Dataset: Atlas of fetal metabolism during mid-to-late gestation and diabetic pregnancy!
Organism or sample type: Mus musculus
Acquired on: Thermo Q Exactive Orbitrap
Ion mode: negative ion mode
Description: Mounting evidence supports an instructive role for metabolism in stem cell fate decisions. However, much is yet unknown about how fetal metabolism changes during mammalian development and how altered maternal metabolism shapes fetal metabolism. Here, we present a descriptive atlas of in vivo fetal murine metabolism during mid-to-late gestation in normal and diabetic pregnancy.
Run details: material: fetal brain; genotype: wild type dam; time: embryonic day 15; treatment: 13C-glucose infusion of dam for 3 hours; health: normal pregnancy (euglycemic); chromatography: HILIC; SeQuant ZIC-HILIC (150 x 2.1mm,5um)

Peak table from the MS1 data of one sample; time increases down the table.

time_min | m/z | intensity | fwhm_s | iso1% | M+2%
6.21 | 350.1084 | 2.0e4 | 22 | - | -
6.21 | 258.0737 | 1.8e4 | 22 | - | -
6.21 | 118.0131 | 1.6e4 | 25 | - | -
6.26 | 164.0374 | 1.9e5 | 18 | - | -
6.26 | 502.2758 | 1.2e5 | 18 | 23 | -
6.26 | 160.0966 | 7.4e4 | 25 | - | -
6.26 | 326.0721 | 5.6e4 | 28 | - | -
6.26 | 116.9271 | 5.3e4 | 28 | - | -
6.26 | 178.1074 | 4.7e4 | 22 | - | -
6.26 | 88.0026 | 4.0e4 | 94 | - | -
6.26 | 135.0494 | 3.5e4 | 25 | - | -
6.26 | 356.1192 | 3.5e4 | 18 | - | -
6.26 | 362.1017 | 3.3e4 | 16 | - | -
6.26 | 663.3806 | 3.2e4 | 12 | - | -
6.26 | 273.0280 | 3.0e4 | 25 | - | -
6.26 | 390.1396 | 2.2e4 | 12 | - | -
6.26 | 182.9466 | 2.0e4 | 25 | - | -
6.26 | 193.0708 | 1.7e4 | 28 | - | -
6.26 | 243.0866 | 1.7e4 | 56 | - | -
6.31 | 220.1181 | 1.9e5 | 25 | 10 | -
6.31 | 73.0281 | 1.5e5 | 25 | - | -
6.31 | 262.1291 | 1.1e5 | 19 | - | -
6.31 | 158.1173 | 1.1e5 | 25 | - | -
6.31 | 135.0713 | 1.0e5 | 15 | - | -
6.31 | 309.0458 | 9.7e4 | 25 | - | -
6.31 | 159.0398 | 9.7e4 | 22 | - | -
6.31 | 99.0437 | 8.8e4 | 22 | - | -
6.31 | 252.0653 | 7.5e4 | 28 | - | -
6.31 | 83.0124 | 7.3e4 | 34 | - | -
6.31 | 203.1028 | 7.1e4 | 25 | - | -
6.31 | 383.2027 | 5.0e4 | 22 | - | -
6.31 | 211.0384 | 5.0e4 | 28 | - | -
6.31 | 356.0649 | 4.3e4 | 15 | - | -
6.31 | 345.1030 | 4.0e4 | 19 | - | -
6.31 | 524.2574 | 4.0e4 | 18 | - | -
6.31 | 160.0601 | 3.8e4 | 19 | - | -
6.31 | 204.0869 | 3.6e4 | 25 | - | -
6.31 | 175.0236 | 3.1e4 | 31 | - | -
6.31 | 364.1351 | 2.8e4 | 13 | - | -
6.31 | 206.1021 | 2.8e4 | 16 | - | -
6.31 | 95.0039 | 2.6e4 | 75 | - | -
6.36 | 365.1192 | 1.5e5 | 19 | - | -
6.36 | 141.0155 | 1.1e5 | 25 | - | -
6.36 | 245.1136 | 1.0e5 | 25 | - | -
6.36 | 347.1088 | 1.0e5 | 16 | - | -
6.36 | 327.1587 | 7.4e4 | 25 | - | -
6.36 | 134.0456 | 5.0e4 | 28 | - | -
6.36 | 347.0574 | 4.5e4 | 22 | - | -
6.36 | 225.0371 | 4.1e4 | 19 | - | -
6.36 | 334.1976 | 3.6e4 | 13 | - | -
6.36 | 361.1255 | 2.9e4 | 50 | - | -
6.36 | 320.0614 | 1.5e4 | 13 | - | -
6.36 | 241.2165 | 1.5e4 | 31 | - | -
6.36 | 166.0605 | 1.4e4 | 25 | - | -
6.41 | 103.0023 | 1.2e5 | 25 | - | -
6.41 | 185.0057 | 7.9e4 | 25 | - | -
6.41 | 405.0943 | 4.0e4 | 16 | - | -
6.41 | 175.0714 | 3.6e4 | 56 | - | -
6.41 | 341.1206 | 3.0e4 | 13 | - | -
6.41 | 315.0923 | 2.5e4 | 13 | - | -
6.41 | 193.0344 | 2.5e4 | 16 | - | -
6.41 | 290.0677 | 2.1e4 | 16 | - | -
6.41 | 230.9856 | 1.9e4 | 16 | - | -
6.41 | 114.9567 | 1.6e4 | 22 | - | -
6.41 | 205.1589 | 1.4e4 | 22 | - | -
6.47 | 133.0129 | 1.2e5 | 28 | - | -
6.47 | 437.0690 | 7.5e4 | 16 | - | -
6.47 | 197.0211 | 7.2e4 | 19 | - | -
6.47 | 355.0510 | 6.5e4 | 19 | - | -
6.47 | 173.0810 | 5.3e4 | 25 | - | -
6.47 | 195.0739 | 3.7e4 | 19 | - | -
6.47 | 166.9623 | 3.4e4 | 22 | - | -
6.47 | 551.1412 | 3.1e4 | 13 | - | -
6.47 | 224.9983 | 2.9e4 | 19 | - | -
6.47 | 325.0404 | 2.7e4 | 19 | - | -
6.47 | 479.0777 | 2.0e4 | 16 | - | -
6.47 | 192.0869 | 1.9e4 | 16 | - | -
6.47 | 158.0447 | 1.7e4 | 13 | - | -
6.52 | 413.0706 | 8.7e4 | 16 | - | -
6.52 | 455.0795 | 6.3e4 | 16 | - | -
6.52 | 178.0709 | 6.2e4 | 26 | - | -
6.52 | 267.0247 | 5.8e4 | 13 | - | -
6.52 | 168.0172 | 5.8e4 | 26 | - | -
6.52 | 308.9945 | 5.6e4 | 38 | - | -
6.52 | 341.0366 | 5.1e4 | 19 | - | -
6.52 | 282.1188 | 4.8e4 | 38 | - | -
6.52 | 379.0287 | 4.8e4 | 16 | - | -
6.52 | 403.0275 | 4.4e4 | 16 | - | -
6.52 | 122.9662 | 3.9e4 | 19 | - | -
6.52 | 331.0525 | 3.8e4 | 16 | - | -
6.52 | 191.0550 | 3.4e4 | 19 | - | -
6.52 | 340.9853 | 2.5e4 | 13 | - | -
6.52 | 253.0922 | 2.1e4 | 25 | - | -
6.52 | 134.9598 | 1.6e4 | 22 | - | -
6.52 | 182.9770 | 1.5e4 | 25 | - | -
6.57 | 377.0578 | 1.6e5 | 26 | 13 | -
6.57 | 307.0664 | 1.3e5 | 29 | - | -
6.57 | 357.0317 | 9.5e4 | 22 | - | -
6.57 | 165.0329 | 4.0e4 | 26 | - | -
6.57 | 258.9203 | 3.6e4 | 19 | - | -
